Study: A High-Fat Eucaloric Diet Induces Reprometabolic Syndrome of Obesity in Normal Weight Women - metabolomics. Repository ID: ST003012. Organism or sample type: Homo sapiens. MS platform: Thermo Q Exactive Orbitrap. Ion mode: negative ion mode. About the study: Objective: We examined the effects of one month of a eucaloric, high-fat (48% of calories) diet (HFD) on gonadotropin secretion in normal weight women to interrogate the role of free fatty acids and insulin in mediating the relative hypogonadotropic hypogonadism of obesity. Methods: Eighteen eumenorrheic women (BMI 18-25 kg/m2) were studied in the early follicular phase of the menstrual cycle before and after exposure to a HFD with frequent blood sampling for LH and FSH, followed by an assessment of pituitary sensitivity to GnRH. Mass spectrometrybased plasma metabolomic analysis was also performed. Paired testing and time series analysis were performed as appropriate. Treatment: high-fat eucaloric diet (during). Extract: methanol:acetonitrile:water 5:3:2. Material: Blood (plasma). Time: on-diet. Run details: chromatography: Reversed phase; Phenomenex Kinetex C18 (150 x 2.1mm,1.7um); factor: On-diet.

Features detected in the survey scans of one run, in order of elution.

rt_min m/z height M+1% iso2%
0.84 198.074 3.6e4 - -
0.84 154.935 2.6e4 - -
0.84 161.011 2.0e4 - -
0.84 180.965 1.7e4 - -
0.84 158.978 1.5e4 - -
0.84 182.988 1.3e4 - -
0.84 122.032 1.3e4 - -
0.84 158.045 1.3e4 - -
0.87 135.030 1.7e4 - -
0.90 186.113 1.4e5 9 -
0.91 212.002 1.2e5 - -
0.91 340.796 1.3e4 - -
0.93 174.055 2.4e4 - -
0.93 196.885 2.2e4 - -
0.93 83.032 1.2e4 - -
0.99 153.018 8.0e4 - -
0.99 196.905 2.2e4 - -
0.99 154.990 1.3e4 - -
1.01 158.938 4.3e4 - -
1.01 124.014 4.1e4 - -
1.01 109.003 2.5e4 - -
1.01 131.035 1.7e4 - -
1.01 83.026 1.7e4 - -
1.01 118.003 1.3e4 - -
1.01 203.001 1.4e5 - -
1.01 159.040 2.8e4 - -
1.01 149.035 2.1e4 - -
1.01 167.057 1.8e4 - -
1.01 168.989 1.7e4 - -
1.01 121.003 1.6e4 - -
1.01 173.046 1.5e4 - -
1.04 139.014 3.4e4 - -
1.04 154.025 2.0e4 - -
1.04 180.041 2.0e4 - -
1.04 94.040 1.8e4 - -
1.04 83.000 1.6e4 - -
1.04 159.067 1.4e4 - -
1.04 198.052 1.3e4 - -
1.04 75.018 1.2e4 - -
1.04 204.005 1.2e4 - -
1.04 156.040 3.3e4 - -
1.04 131.035 2.0e4 - -
1.05 288.899 1.5e4 - -
1.05 187.062 1.4e4 - -
1.06 145.051 2.9e4 - -
1.06 160.051 2.2e4 - -
1.06 212.012 1.8e4 - -
1.06 205.073 1.4e4 - -
1.06 177.077 1.3e4 - -
1.06 176.949 1.2e4 - -
1.06 124.003 1.2e4 - -
1.07 132.019 1.4e4 - -
1.08 122.974 3.5e4 - -
1.09 92.024 3.9e5 - -
1.09 174.954 1.5e5 - -
1.09 141.029 6.9e4 - -
1.09 115.014 6.1e4 - -
1.09 141.985 3.9e4 - -
1.09 126.018 3.7e4 - -
1.09 153.030 3.4e4 - -
1.09 208.934 3.4e4 - -
1.09 107.043 2.9e4 - -
1.09 130.013 2.3e4 - -
1.09 84.021 2.0e4 - -
1.09 177.041 1.6e4 - -
1.09 189.077 1.6e4 - -
1.09 211.919 1.6e4 - -
1.09 192.077 1.3e4 - -
1.09 158.056 1.2e4 - -
1.09 128.003 1.2e4 - -
1.09 243.909 4.6e4 - -
1.09 118.013 3.2e4 - -
1.09 76.003 3.1e4 - -
1.09 113.071 2.4e4 - -
1.09 142.025 2.4e4 - -
1.09 206.944 1.8e4 - -
1.09 140.034 1.7e4 - -
1.09 208.072 1.7e4 - -
1.09 184.072 1.5e4 - -
1.09 233.924 1.5e4 - -
1.09 126.038 1.3e4 - -
1.09 124.998 1.2e4 - -
1.10 90.008 2.6e4 - -
1.10 121.051 2.2e4 - -
1.10 275.881 2.0e4 - -
1.10 147.067 1.5e4 - -
1.11 100.998 1.8e5 - -
1.11 99.990 3.0e4 - -
1.11 80.000 1.7e4 - -
1.12 97.003 4.4e4 - -
1.12 94.003 2.8e4 - -
1.12 136.014 1.9e4 - -
1.12 171.040 1.8e4 - -
1.12 123.030 1.8e4 - -
1.12 117.066 6.4e4 - -
1.12 127.014 4.8e4 - -
1.12 142.982 3.2e4 - -
1.12 239.871 3.0e4 - -
1.12 116.931 3.0e4 - -
1.12 177.967 2.6e4 - -
1.12 115.002 1.8e4 - -
1.12 96.027 1.3e4 - -
1.12 174.933 1.3e4 - -
1.12 142.989 1.2e4 - -
1.13 66.008 2.8e4 - -
1.13 145.024 1.7e4 - -
1.13 169.025 1.3e4 - -
1.14 112.003 4.5e4 - -
1.14 135.030 2.6e4 - -
1.14 197.903 2.3e4 - -
1.14 133.922 1.2e4 - -
1.15 232.925 8.9e4 - -
1.15 118.931 5.2e4 - -
1.15 237.871 4.3e4 - -
1.15 234.872 4.1e4 - -
1.15 220.960 3.8e4 - -
1.15 221.958 3.0e4 - -
1.15 236.870 2.7e4 - -
1.15 191.057 2.5e4 - -
1.15 232.059 2.4e4 - -
1.15 204.063 2.2e4 - -
1.15 207.942 2.1e4 - -
1.15 260.060 1.7e4 - -
1.15 176.046 1.7e4 - -
1.15 153.041 1.7e4 - -
1.15 215.914 1.6e4 - -
1.15 149.936 1.3e4 - -
1.15 186.051 1.2e4 - -
1.15 240.871 6.4e4 - -
1.15 242.873 2.8e4 - -
1.15 194.057 2.1e4 - -
1.15 136.936 1.8e4 - -
1.15 270.943 1.3e4 - -
1.16 166.025 1.2e4 - -
1.17 116.923 4.3e4 - -
1.17 131.035 2.3e4 - -
1.17 199.170 1.3e4 - -
1.18 234.920 3.1e4 - -
1.18 122.032 1.4e4 - -
1.19 214.072 1.4e4 - -
1.20 147.044 1.8e4 - -
1.20 345.003 1.6e4 - -
1.20 157.025 1.6e4 - -
1.21 232.979 7.7e4 - -
1.21 116.932 4.2e4 - -
1.21 117.029 4.1e4 - -
1.21 257.925 4.0e4 - -
1.21 114.030 2.8e4 - -
1.21 69.016 2.8e4 - -
1.21 110.974 2.6e4 - -
1.21 116.961 2.4e4 - -
1.21 237.007 1.9e4 - -
1.21 83.026 1.8e4 - -
1.21 222.955 1.5e4 - -
1.21 242.911 1.5e4 - -
1.21 141.091 1.4e4 - -
1.21 172.965 1.3e4 - -
1.22 118.926 1.8e5 - -
1.22 96.976 1.3e5 - -
1.22 218.963 1.0e5 - -
1.22 116.923 5.0e4 - -
1.22 107.049 2.7e4 - -
1.22 160.938 2.5e4 - -
1.22 163.952 1.9e4 - -
1.22 104.017 1.9e4 - -
1.22 167.046 1.8e4 - -
1.22 131.035 1.7e4 - -
1.22 144.040 1.6e4 - -
1.22 87.027 1.5e4 - -
1.22 185.118 1.4e4 - -
1.22 79.956 1.4e4 - -
1.22 123.038 1.3e4 - -
1.22 247.886 1.2e4 - -
1.24 156.998 5.1e4 - -
1.24 293.892 1.5e4 - -
1.24 106.013 2.2e4 - -
1.24 151.062 2.0e4 - -
1.24 290.894 1.3e4 - -
1.26 115.002 1.6e4 - -
1.27 88.003 8.5e4 - -
1.27 90.018 7.4e4 - -
1.27 93.027 2.0e4 - -
1.27 271.941 1.8e4 - -
1.27 344.999 1.7e4 - -
1.27 137.054 1.7e4 - -
1.27 292.892 1.5e4 - -
1.27 77.968 1.4e4 - -
1.27 85.998 1.3e4 - -
1.27 310.902 3.0e4 - -
1.29 92.964 1.3e4 - -
1.29 161.913 1.3e4 - -
1.30 131.035 1.6e4 - -
1.32 80.000 1.5e4 - -
1.33 157.005 1.7e4 - -
1.35 114.933 3.0e5 - -
1.35 154.946 2.5e5 - -
1.35 173.957 2.0e5 15 4
1.35 169.908 3.5e4 - -
1.35 156.943 2.4e4 - -
1.35 155.946 2.4e4 - -
